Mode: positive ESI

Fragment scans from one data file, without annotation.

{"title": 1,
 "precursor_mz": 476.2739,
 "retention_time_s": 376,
 "mz_values": [331.018,375.008],
 "intensity_values": [5,100]}

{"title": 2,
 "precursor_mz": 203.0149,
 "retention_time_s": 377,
 "mz_values": [84.081,85.084,130.086,131.089,190.163],
 "intensity_values": [86,99,49,100,68]}

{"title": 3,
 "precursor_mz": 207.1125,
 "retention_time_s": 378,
 "mz_values": [80.948,137.069,138.053,162.064,179.090,180.074,197.101],
 "intensity_values": [21,29,42,13,100,33,36]}

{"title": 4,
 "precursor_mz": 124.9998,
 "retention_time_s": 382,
 "mz_values": [78.657,80.874,82.713,83.071,97.161,101.711,115.756,121.076],
 "intensity_values": [16,15,17,14,31,16,18,100]}

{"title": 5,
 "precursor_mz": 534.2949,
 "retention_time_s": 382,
 "mz_values": [381.180,413.207],
 "intensity_values": [17,100]}

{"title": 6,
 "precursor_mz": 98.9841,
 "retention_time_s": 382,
 "mz_values": [80.045,97.039,97.048,97.076],
 "intensity_values": [24,18,100,93]}

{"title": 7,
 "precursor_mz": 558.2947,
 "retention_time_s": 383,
 "mz_values": [243.065,261.075,287.054,305.065,331.044,349.055,372.071],
 "intensity_values": [9,5,36,27,100,7,6]}

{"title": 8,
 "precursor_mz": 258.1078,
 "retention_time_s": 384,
 "mz_values": [235.119],
 "intensity_values": [100]}

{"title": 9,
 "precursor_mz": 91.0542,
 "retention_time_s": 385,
 "mz_values": [75.477,78.589,85.977,87.044,87.092],
 "intensity_values": [8,7,8,99,100]}

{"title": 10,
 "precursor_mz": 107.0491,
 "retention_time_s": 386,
 "mz_values": [104.107],
 "intensity_values": [100]}

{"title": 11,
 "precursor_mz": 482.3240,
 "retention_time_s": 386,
 "mz_values": [249.095,363.127,381.137],
 "intensity_values": [39,83,100]}

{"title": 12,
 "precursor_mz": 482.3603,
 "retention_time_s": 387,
 "mz_values": [248.090,364.139,382.150],
 "intensity_values": [28,5,100]}

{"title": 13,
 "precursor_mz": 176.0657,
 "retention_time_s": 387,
 "mz_values": [123.007,169.040,169.097],
 "intensity_values": [100,80,7]}

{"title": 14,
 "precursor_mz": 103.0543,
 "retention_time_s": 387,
 "mz_values": [84.081,101.071],
 "intensity_values": [100,8]}

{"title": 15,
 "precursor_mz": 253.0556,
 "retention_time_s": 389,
 "mz_values": [84.081,144.102],
 "intensity_values": [77,100]}

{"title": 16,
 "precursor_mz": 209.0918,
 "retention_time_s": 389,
 "mz_values": [116.972,131.995,134.959,139.988,152.969,157.975,175.985,199.001],
 "intensity_values": [99,41,16,10,22,42,100,12]}

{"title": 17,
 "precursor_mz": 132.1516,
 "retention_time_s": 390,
 "mz_values": [84.081,130.086],
 "intensity_values": [100,34]}

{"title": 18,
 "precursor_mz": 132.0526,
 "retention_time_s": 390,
 "mz_values": [84.044,130.050],
 "intensity_values": [100,18]}

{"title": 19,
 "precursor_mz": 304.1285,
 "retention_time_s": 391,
 "mz_values": [169.095,239.100,267.095,284.121],
 "intensity_values": [43,41,6,100]}

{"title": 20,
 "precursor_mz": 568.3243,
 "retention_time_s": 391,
 "mz_values": [80.948,142.948,153.143,164.930,208.947,230.982,239.961,244.896,248.993,270.975,293.010,311.020,319.039],
 "intensity_values": [8,14,4,7,44,5,13,56,5,18,22,100,4]}

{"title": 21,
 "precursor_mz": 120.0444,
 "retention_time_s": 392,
 "mz_values": [116.071],
 "intensity_values": [100]}

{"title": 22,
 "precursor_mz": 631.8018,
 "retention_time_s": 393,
 "mz_values": [104.107,413.266,470.287,488.298],
 "intensity_values": [6,16,21,100]}

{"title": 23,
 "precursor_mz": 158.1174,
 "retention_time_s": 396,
 "mz_values": [120.003,150.014],
 "intensity_values": [100,80]}

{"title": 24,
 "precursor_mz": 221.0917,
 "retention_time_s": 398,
 "mz_values": [84.874,92.916,94.929,106.029,152.901,154.012,208.134],
 "intensity_values": [9,9,100,10,10,8,15]}

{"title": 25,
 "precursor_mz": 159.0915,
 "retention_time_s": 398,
 "mz_values": [151.062],
 "intensity_values": [100]}

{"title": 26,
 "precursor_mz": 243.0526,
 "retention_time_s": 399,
 "mz_values": [104.992,138.053,144.985,227.100],
 "intensity_values": [15,33,74,100]}

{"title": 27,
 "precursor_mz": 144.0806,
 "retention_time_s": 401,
 "mz_values": [96.078,114.089,140.068],
 "intensity_values": [7,11,100]}

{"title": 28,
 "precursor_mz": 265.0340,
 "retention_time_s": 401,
 "mz_values": [151.983,196.094,241.116,241.154],
 "intensity_values": [5,26,44,100]}

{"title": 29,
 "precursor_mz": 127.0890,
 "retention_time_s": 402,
 "mz_values": [75.076,122.084,122.097],
 "intensity_values": [100,22,6]}

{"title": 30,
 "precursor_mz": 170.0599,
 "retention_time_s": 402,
 "mz_values": [103.039,162.112],
 "intensity_values": [12,100]}

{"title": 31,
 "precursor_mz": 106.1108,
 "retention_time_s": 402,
 "mz_values": [104.107],
 "intensity_values": [100]}

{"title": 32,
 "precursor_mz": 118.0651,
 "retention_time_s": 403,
 "mz_values": [116.071],
 "intensity_values": [100]}

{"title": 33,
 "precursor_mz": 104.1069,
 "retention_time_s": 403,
 "mz_values": [102.128],
 "intensity_values": [100]}

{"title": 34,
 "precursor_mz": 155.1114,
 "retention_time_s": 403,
 "mz_values": [87.044,88.047,102.055,147.121],
 "intensity_values": [46,53,5,100]}

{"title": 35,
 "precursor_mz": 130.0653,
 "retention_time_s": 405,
 "mz_values": [82.065,110.007,128.018,128.070],
 "intensity_values": [9,42,100,17]}

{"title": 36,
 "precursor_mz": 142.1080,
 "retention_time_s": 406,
 "mz_values": [94.065,110.060,138.055],
 "intensity_values": [6,5,100]}

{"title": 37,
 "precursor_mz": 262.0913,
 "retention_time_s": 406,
 "mz_values": [112.073,118.086,119.090,144.993,146.989,146.997,164.999,235.957,236.022,236.072,236.082],
 "intensity_values": [27,23,18,8,100,14,5,6,9,99,13]}

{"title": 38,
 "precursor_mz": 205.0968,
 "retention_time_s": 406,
 "mz_values": [94.930,192.852],
 "intensity_values": [16,100]}

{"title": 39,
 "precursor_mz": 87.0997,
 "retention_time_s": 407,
 "mz_values": [84.871],
 "intensity_values": [100]}

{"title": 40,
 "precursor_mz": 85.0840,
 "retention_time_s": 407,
 "mz_values": [82.065],
 "intensity_values": [100]}

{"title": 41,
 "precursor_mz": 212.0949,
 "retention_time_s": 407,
 "mz_values": [143.031,202.068],
 "intensity_values": [64,100]}

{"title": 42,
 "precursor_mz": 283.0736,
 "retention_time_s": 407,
 "mz_values": [140.068,141.072],
 "intensity_values": [100,89]}

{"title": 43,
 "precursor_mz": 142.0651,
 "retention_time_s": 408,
 "mz_values": [137.046],
 "intensity_values": [100]}

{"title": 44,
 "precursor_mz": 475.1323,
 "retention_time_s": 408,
 "mz_values": [331.018,375.008],
 "intensity_values": [5,100]}

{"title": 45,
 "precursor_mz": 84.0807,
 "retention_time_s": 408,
 "mz_values": [84.044,84.081],
 "intensity_values": [100,3]}

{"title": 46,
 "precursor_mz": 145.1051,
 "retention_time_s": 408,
 "mz_values": [83.729,118.967,129.638,142.050,142.086],
 "intensity_values": [23,100,22,33,55]}

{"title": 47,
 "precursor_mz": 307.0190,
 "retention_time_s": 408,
 "mz_values": [132.065,160.060,286.103],
 "intensity_values": [28,100,90]}

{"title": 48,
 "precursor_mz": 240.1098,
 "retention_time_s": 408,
 "mz_values": [124.964,226.012],
 "intensity_values": [8,100]}

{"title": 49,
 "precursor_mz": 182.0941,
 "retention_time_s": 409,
 "mz_values": [174.971,175.034],
 "intensity_values": [6,100]}

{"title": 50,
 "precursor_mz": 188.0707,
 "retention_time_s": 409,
 "mz_values": [118.086],
 "intensity_values": [100]}

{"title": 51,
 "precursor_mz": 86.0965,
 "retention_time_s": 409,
 "mz_values": [86.060,86.096],
 "intensity_values": [100,34]}
